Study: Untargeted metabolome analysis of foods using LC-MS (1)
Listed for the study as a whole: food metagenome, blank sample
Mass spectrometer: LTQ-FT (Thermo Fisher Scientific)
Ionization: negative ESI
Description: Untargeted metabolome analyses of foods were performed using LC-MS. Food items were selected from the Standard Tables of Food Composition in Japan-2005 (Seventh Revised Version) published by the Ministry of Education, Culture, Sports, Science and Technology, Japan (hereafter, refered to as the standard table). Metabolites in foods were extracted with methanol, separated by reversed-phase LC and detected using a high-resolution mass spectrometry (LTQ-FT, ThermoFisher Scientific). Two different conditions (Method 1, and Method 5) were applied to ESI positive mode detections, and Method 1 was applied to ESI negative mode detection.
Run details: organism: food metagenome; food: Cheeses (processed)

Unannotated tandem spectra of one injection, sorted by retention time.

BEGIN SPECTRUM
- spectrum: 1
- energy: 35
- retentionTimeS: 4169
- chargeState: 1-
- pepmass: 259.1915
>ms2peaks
141.0894 / 100%
185.2359 / 2%
197.1767 / 5%
213.2169 / 26%
215.2258 / 3%
223.2133 / 8%
241.1605 / 90%
243.8317 / 2%
END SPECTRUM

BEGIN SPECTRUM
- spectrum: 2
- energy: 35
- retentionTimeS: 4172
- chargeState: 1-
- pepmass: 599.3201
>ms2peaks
223.0493 / 3%
241.1085 / 28%
267.2849 / 3%
283.2902 / 100%
308.0978 / 2%
315.1353 / 32%
419.3660 / 33%
553.0743 / 3%
562.8401 / 2%
563.6100 / 3%
580.5802 / 2%
581.2111 / 4%
582.3677 / 4%
END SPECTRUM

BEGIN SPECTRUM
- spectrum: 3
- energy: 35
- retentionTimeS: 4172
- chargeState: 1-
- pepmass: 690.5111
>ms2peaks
227.2738 / 13%
255.2763 / 100%
348.9330 / 2%
424.4305 / 2%
452.2682 / 12%
480.4150 / 4%
560.7611 / 2%
621.8088 / 3%
654.1886 / 3%
END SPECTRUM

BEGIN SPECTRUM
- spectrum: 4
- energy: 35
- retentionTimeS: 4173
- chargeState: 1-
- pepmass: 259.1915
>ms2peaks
100.9049 / 2%
141.1374 / 100%
171.0564 / 6%
179.2262 / 2%
185.0355 / 4%
192.9884 / 3%
195.2090 / 3%
213.2068 / 34%
215.2442 / 9%
221.0373 / 3%
223.0729 / 7%
241.1658 / 86%
END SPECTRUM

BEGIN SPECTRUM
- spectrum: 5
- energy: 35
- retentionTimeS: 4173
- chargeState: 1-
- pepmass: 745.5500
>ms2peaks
281.3083 / 5%
283.2844 / 3%
324.9672 / 3%
685.6652 / 100%
686.7878 / 3%
699.4271 / 2%
717.0618 / 3%
END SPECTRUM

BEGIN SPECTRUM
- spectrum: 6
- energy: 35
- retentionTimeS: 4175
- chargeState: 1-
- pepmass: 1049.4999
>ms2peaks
374.2195 / 18%
489.4128 / 8%
655.6373 / 2%
673.3630 / 33%
674.4529 / 5%
715.3428 / 9%
733.4034 / 26%
802.2622 / 2%
804.5924 / 6%
840.5745 / 12%
884.4562 / 22%
987.5596 / 8%
1005.3599 / 2%
1031.4530 / 100%
END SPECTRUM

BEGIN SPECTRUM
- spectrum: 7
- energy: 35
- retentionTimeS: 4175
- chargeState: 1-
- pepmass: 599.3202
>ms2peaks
223.2133 / 3%
241.1262 / 35%
283.3098 / 100%
315.1657 / 31%
419.3737 / 33%
437.2130 / 2%
519.2631 / 3%
554.1426 / 2%
581.2134 / 5%
END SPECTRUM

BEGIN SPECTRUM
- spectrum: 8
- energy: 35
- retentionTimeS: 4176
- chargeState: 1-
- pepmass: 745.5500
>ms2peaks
281.2400 / 7%
283.3261 / 4%
656.8289 / 2%
665.8627 / 5%
685.6174 / 100%
686.2219 / 4%
695.5258 / 4%
699.0113 / 6%
727.1579 / 4%
END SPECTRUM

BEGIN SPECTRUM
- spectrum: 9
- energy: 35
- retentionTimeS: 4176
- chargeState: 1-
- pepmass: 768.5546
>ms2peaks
305.3513 / 100%
333.7078 / 6%
453.7234 / 3%
484.5388 / 8%
545.5901 / 7%
589.8868 / 4%
636.6735 / 7%
704.5894 / 2%
710.9767 / 3%
732.2554 / 7%
END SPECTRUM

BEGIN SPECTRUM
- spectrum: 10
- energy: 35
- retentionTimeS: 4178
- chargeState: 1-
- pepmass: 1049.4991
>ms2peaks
374.1628 / 15%
489.4318 / 9%
673.4452 / 25%
674.4343 / 6%
715.4595 / 7%
733.4135 / 28%
786.4258 / 2%
802.4830 / 3%
804.5919 / 5%
840.5332 / 12%
884.3003 / 20%
987.6112 / 7%
1031.5648 / 100%
END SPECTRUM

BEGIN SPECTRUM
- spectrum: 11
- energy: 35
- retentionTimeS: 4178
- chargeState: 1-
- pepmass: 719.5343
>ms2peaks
281.3348 / 5%
282.2960 / 5%
283.3030 / 3%
659.6507 / 100%
END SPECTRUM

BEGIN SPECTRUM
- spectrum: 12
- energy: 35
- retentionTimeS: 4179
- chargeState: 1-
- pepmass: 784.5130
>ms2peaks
279.2807 / 5%
281.3248 / 7%
415.3082 / 4%
417.2969 / 19%
419.3685 / 4%
435.2925 / 3%
454.3201 / 3%
697.3779 / 100%
698.1071 / 3%
716.4930 / 2%
END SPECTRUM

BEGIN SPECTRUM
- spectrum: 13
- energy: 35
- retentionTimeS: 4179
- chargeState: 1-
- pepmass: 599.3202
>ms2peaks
241.1001 / 62%
315.1736 / 94%
325.1775 / 3%
333.1624 / 9%
419.3542 / 100%
420.3748 / 4%
437.3710 / 5%
503.4260 / 4%
528.1544 / 3%
552.9097 / 5%
561.2286 / 5%
563.7265 / 6%
566.0501 / 4%
581.1196 / 18%
END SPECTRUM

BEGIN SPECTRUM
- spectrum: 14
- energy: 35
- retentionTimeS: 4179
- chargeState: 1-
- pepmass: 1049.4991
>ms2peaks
374.2997 / 20%
489.2392 / 12%
673.4633 / 15%
674.5046 / 31%
675.4795 / 19%
716.4685 / 11%
733.5205 / 18%
734.5114 / 38%
841.5436 / 11%
842.4895 / 17%
885.2463 / 21%
886.3998 / 24%
1032.4884 / 96%
1033.5430 / 100%
END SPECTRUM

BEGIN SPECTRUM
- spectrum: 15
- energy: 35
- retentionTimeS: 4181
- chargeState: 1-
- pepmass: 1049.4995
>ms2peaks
374.2859 / 16%
489.3931 / 8%
673.3985 / 30%
674.4014 / 4%
715.4895 / 7%
733.4958 / 31%
804.3859 / 6%
840.5573 / 15%
884.4240 / 19%
987.5057 / 7%
1005.5952 / 2%
1031.5463 / 100%
END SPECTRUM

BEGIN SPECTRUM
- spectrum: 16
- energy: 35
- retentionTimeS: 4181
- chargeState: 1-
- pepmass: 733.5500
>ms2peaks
673.6125 / 100%
END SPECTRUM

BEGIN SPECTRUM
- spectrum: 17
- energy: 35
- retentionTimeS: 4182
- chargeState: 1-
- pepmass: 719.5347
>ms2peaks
282.2479 / 5%
659.5647 / 100%
END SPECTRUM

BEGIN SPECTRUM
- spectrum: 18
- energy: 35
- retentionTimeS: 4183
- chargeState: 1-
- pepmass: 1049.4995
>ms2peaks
374.3225 / 27%
673.4093 / 12%
674.4174 / 30%
675.3906 / 20%
733.3827 / 14%
734.4336 / 33%
735.5479 / 13%
841.7451 / 16%
842.5232 / 12%
885.2834 / 20%
989.6289 / 11%
1031.8629 / 13%
1032.5408 / 88%
1033.6382 / 100%
END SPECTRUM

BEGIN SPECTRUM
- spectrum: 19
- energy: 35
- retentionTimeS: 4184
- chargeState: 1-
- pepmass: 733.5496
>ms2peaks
673.6725 / 100%
END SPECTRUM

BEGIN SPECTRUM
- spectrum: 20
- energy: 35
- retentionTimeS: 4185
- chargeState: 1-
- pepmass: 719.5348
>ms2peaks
281.2041 / 3%
282.2286 / 6%
283.3031 / 3%
659.5791 / 100%
END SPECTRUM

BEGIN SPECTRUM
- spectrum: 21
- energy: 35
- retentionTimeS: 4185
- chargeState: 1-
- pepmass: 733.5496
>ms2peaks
673.5806 / 100%
674.6689 / 72%
END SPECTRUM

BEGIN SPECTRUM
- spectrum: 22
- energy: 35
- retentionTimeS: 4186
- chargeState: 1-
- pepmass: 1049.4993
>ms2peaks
374.1991 / 10%
375.3255 / 7%
673.3590 / 6%
674.4396 / 19%
675.4324 / 21%
733.4904 / 6%
734.4793 / 13%
735.5610 / 7%
841.5750 / 8%
842.5122 / 15%
885.2485 / 13%
886.4167 / 10%
1032.4333 / 43%
1033.4969 / 100%
END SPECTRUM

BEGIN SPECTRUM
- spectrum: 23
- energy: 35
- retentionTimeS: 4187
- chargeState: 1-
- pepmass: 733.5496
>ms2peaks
673.6111 / 100%
END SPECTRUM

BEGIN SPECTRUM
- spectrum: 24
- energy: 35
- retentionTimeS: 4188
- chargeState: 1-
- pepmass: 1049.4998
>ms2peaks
374.2076 / 29%
489.2927 / 14%
673.3873 / 40%
674.4305 / 22%
715.4940 / 8%
733.3843 / 38%
734.5078 / 19%
804.4785 / 7%
840.3872 / 21%
841.5414 / 15%
884.4034 / 26%
885.3191 / 14%
1031.4744 / 100%
1032.4972 / 83%
END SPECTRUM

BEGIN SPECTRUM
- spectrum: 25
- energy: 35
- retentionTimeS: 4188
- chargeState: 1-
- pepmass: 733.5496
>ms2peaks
673.6179 / 100%
674.5724 / 77%
END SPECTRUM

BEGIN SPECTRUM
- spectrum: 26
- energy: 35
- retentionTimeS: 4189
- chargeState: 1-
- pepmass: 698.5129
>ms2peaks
278.7468 / 4%
279.3484 / 100%
281.3118 / 2%
418.4389 / 5%
436.4297 / 15%
648.5963 / 5%
680.2421 / 3%
END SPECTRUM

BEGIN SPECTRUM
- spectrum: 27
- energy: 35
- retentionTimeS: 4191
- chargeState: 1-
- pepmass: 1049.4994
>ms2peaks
374.2035 / 20%
489.3378 / 13%
673.4114 / 33%
674.4566 / 19%
715.3790 / 6%
733.4505 / 31%
734.4390 / 13%
804.4858 / 6%
840.4764 / 18%
841.5322 / 9%
884.3621 / 24%
885.5239 / 8%
1031.5122 / 100%
1032.4227 / 60%
END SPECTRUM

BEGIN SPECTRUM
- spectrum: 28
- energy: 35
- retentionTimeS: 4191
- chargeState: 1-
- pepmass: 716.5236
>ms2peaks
253.2610 / 7%
279.2403 / 3%
281.3258 / 100%
283.3415 / 3%
452.3228 / 13%
478.3221 / 5%
662.4903 / 2%
END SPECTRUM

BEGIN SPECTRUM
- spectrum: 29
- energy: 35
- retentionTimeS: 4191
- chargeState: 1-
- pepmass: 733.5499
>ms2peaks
673.6149 / 100%
674.5732 / 72%
END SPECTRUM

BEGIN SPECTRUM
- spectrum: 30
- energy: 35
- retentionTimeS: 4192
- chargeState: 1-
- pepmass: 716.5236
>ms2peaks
253.1971 / 8%
255.2980 / 42%
281.3174 / 100%
283.2506 / 3%
452.3427 / 18%
460.1367 / 3%
478.5088 / 3%
END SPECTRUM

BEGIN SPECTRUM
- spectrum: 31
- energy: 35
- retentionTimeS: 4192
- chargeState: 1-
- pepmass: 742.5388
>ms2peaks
280.2652 / 5%
281.2692 / 100%
478.5399 / 9%
479.4308 / 4%
725.2042 / 4%
END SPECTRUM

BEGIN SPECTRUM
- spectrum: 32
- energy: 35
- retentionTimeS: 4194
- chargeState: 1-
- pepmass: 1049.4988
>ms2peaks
374.1814 / 26%
489.2976 / 10%
673.3860 / 36%
674.3818 / 31%
715.3429 / 12%
716.3707 / 7%
733.4294 / 35%
734.3920 / 17%
840.4841 / 22%
841.4772 / 13%
884.3451 / 30%
885.3689 / 18%
1031.4924 / 100%
1032.4473 / 93%
END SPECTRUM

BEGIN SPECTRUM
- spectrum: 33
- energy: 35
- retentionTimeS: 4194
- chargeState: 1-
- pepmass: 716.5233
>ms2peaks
253.2470 / 6%
281.3112 / 100%
434.4226 / 3%
452.3556 / 10%
460.4479 / 2%
478.3259 / 4%
END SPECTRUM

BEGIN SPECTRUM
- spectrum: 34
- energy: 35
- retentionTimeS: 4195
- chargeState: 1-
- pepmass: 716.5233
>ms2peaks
253.2068 / 7%
255.2490 / 41%
281.3080 / 100%
452.4167 / 15%
453.4359 / 2%
478.3914 / 4%
480.5530 / 2%
END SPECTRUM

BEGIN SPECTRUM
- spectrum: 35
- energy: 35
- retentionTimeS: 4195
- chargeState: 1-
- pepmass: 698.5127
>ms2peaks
255.2281 / 6%
281.2939 / 15%
340.2543 / 10%
375.2394 / 9%
417.2338 / 10%
418.5118 / 51%
435.4366 / 5%
436.3727 / 100%
608.2750 / 5%
647.0584 / 5%
652.0879 / 10%
653.7125 / 7%
662.4409 / 9%
680.2763 / 19%
END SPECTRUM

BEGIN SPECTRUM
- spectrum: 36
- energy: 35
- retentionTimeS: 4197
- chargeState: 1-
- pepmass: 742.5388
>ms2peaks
281.2972 / 100%
478.2941 / 8%
END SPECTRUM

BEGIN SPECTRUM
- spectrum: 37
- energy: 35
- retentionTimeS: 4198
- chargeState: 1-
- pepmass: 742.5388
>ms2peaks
279.2350 / 8%
281.2969 / 100%
282.2893 / 38%
460.3956 / 3%
478.3638 / 7%
479.4361 / 5%
697.0271 / 3%
END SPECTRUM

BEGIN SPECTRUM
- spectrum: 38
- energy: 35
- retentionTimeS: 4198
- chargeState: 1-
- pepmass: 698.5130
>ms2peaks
279.3332 / 100%
375.2369 / 2%
418.3030 / 9%
436.3198 / 29%
593.4260 / 4%
596.1666 / 2%
679.9401 / 4%
END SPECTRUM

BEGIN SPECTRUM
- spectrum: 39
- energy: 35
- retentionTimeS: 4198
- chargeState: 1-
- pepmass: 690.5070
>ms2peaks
227.2194 / 11%
255.2481 / 100%
283.3052 / 11%
434.2083 / 3%
452.3849 / 12%
609.2586 / 4%
614.0700 / 6%
630.3931 / 3%
640.7922 / 4%
654.0009 / 3%
654.8024 / 3%
673.9275 / 4%
END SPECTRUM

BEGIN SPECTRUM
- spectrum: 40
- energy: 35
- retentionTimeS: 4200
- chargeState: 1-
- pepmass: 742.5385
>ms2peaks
279.2796 / 9%
281.2756 / 100%
478.4081 / 12%
END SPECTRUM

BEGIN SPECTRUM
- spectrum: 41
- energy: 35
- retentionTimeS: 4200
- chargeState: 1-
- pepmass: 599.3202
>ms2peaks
241.0523 / 24%
267.0209 / 2%
283.2880 / 100%
315.0884 / 30%
419.3611 / 44%
483.2687 / 3%
525.2014 / 3%
539.3217 / 3%
552.9854 / 3%
563.2242 / 2%
576.6086 / 5%
581.2519 / 3%
END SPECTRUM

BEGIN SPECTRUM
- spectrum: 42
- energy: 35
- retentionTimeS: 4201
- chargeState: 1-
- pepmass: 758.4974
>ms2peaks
255.3155 / 8%
279.1775 / 2%
391.3289 / 12%
415.3472 / 4%
671.5098 / 100%
714.3078 / 2%
740.4199 / 4%
END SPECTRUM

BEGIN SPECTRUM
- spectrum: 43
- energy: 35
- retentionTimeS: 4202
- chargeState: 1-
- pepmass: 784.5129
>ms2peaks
282.6900 / 2%
415.3281 / 9%
417.4105 / 18%
418.2330 / 5%
434.4829 / 3%
435.2301 / 4%
454.0086 / 4%
455.1566 / 4%
697.4404 / 100%
698.4840 / 58%
749.4983 / 3%
END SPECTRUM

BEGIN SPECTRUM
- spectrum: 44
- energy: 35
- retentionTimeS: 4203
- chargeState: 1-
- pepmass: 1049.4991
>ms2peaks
374.2263 / 19%
489.3752 / 9%
568.4218 / 2%
655.5411 / 2%
673.3417 / 32%
674.3306 / 3%
715.4307 / 11%
733.4320 / 27%
804.4441 / 5%
840.5251 / 22%
884.3689 / 23%
987.5789 / 7%
1031.4414 / 100%
END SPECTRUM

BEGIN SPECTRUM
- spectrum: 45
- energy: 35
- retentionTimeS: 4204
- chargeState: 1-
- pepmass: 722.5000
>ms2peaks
634.9415 / 3%
660.9681 / 5%
661.6921 / 65%
662.5080 / 100%
672.2949 / 2%
END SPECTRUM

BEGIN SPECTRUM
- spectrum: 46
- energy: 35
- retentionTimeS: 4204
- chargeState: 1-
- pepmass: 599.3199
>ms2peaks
241.0717 / 71%
281.2281 / 9%
315.1093 / 100%
410.3643 / 12%
419.4119 / 78%
441.7862 / 11%
491.3699 / 14%
537.3837 / 29%
538.7236 / 25%
553.1898 / 12%
555.5078 / 9%
563.3152 / 10%
580.6409 / 21%
581.7546 / 11%
END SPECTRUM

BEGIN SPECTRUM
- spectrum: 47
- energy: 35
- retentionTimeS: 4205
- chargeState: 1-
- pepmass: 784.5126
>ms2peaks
279.2742 / 4%
415.2066 / 5%
416.3780 / 3%
417.4205 / 12%
418.3997 / 5%
435.2111 / 2%
436.4664 / 2%
697.4507 / 100%
698.4928 / 50%
716.3654 / 3%
749.3646 / 2%
767.2413 / 3%
END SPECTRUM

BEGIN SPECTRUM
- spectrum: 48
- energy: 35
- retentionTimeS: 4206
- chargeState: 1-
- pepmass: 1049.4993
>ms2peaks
374.2757 / 17%
471.2156 / 2%
489.4022 / 8%
673.4317 / 31%
674.4651 / 3%
715.4594 / 9%
733.5637 / 28%
804.0078 / 2%
804.6991 / 4%
840.4749 / 15%
884.3632 / 16%
987.6377 / 6%
1013.3573 / 2%
1031.4934 / 100%
END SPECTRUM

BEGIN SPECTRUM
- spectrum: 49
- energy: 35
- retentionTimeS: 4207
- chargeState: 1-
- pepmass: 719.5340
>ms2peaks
281.3328 / 3%
659.6280 / 100%
END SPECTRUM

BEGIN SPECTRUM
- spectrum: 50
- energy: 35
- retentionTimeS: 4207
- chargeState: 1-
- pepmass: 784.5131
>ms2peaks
279.3402 / 3%
281.2842 / 7%
415.1756 / 4%
417.4012 / 12%
435.3912 / 3%
454.1396 / 3%
697.3876 / 100%
716.5370 / 4%
END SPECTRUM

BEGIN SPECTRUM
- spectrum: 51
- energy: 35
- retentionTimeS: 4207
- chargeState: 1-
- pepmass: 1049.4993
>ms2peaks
374.1785 / 17%
375.2797 / 15%
489.3578 / 8%
673.4275 / 17%
674.4049 / 24%
675.4429 / 15%
733.4511 / 17%
734.4438 / 30%
735.4921 / 9%
841.4875 / 14%
842.4224 / 11%
885.3118 / 21%
1032.4651 / 100%
1033.4963 / 65%
END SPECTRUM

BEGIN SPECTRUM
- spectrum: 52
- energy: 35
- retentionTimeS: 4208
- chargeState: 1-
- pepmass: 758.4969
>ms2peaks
279.2161 / 5%
389.3479 / 2%
391.3700 / 15%
409.2411 / 2%
415.2237 / 7%
417.1158 / 2%
417.7639 / 3%
540.4125 / 2%
671.5168 / 100%
END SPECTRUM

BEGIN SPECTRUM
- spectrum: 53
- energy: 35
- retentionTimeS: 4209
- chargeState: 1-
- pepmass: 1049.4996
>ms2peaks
374.2676 / 18%
471.4189 / 2%
489.2961 / 10%
568.2310 / 3%
673.5217 / 33%
715.4311 / 7%
733.4633 / 32%
802.4700 / 2%
804.6003 / 5%
840.5455 / 18%
884.3475 / 20%
987.5874 / 5%
1005.6331 / 2%
1031.4709 / 100%
END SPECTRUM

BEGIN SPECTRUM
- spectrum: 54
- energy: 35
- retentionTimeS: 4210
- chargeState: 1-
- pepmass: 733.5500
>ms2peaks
673.5914 / 100%
END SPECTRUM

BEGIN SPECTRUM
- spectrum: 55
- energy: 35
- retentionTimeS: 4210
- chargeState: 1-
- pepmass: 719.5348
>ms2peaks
659.5688 / 100%
END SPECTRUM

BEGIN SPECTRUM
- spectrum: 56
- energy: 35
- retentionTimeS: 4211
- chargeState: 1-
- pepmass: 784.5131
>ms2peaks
281.2571 / 8%
415.3467 / 6%
417.3242 / 15%
435.4554 / 3%
454.2845 / 3%
696.4015 / 2%
697.4859 / 100%
716.6400 / 4%
END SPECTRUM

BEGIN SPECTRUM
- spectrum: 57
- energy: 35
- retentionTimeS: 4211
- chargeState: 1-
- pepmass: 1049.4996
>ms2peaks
374.2278 / 16%
375.2492 / 11%
489.4503 / 8%
673.7096 / 16%
674.4923 / 21%
675.4359 / 10%
733.4463 / 10%
734.3509 / 29%
735.4196 / 11%
841.4495 / 15%
842.4116 / 11%
885.2578 / 15%
1032.4900 / 100%
1033.4294 / 66%
END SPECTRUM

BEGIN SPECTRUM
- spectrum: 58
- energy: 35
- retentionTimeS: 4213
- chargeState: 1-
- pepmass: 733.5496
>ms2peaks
673.6904 / 100%
END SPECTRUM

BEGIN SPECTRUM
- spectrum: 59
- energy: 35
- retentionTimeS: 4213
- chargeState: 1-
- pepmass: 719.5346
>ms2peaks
659.5589 / 100%
END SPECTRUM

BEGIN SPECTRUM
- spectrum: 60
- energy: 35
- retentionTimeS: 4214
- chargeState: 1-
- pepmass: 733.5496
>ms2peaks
673.6226 / 100%
674.6639 / 61%
END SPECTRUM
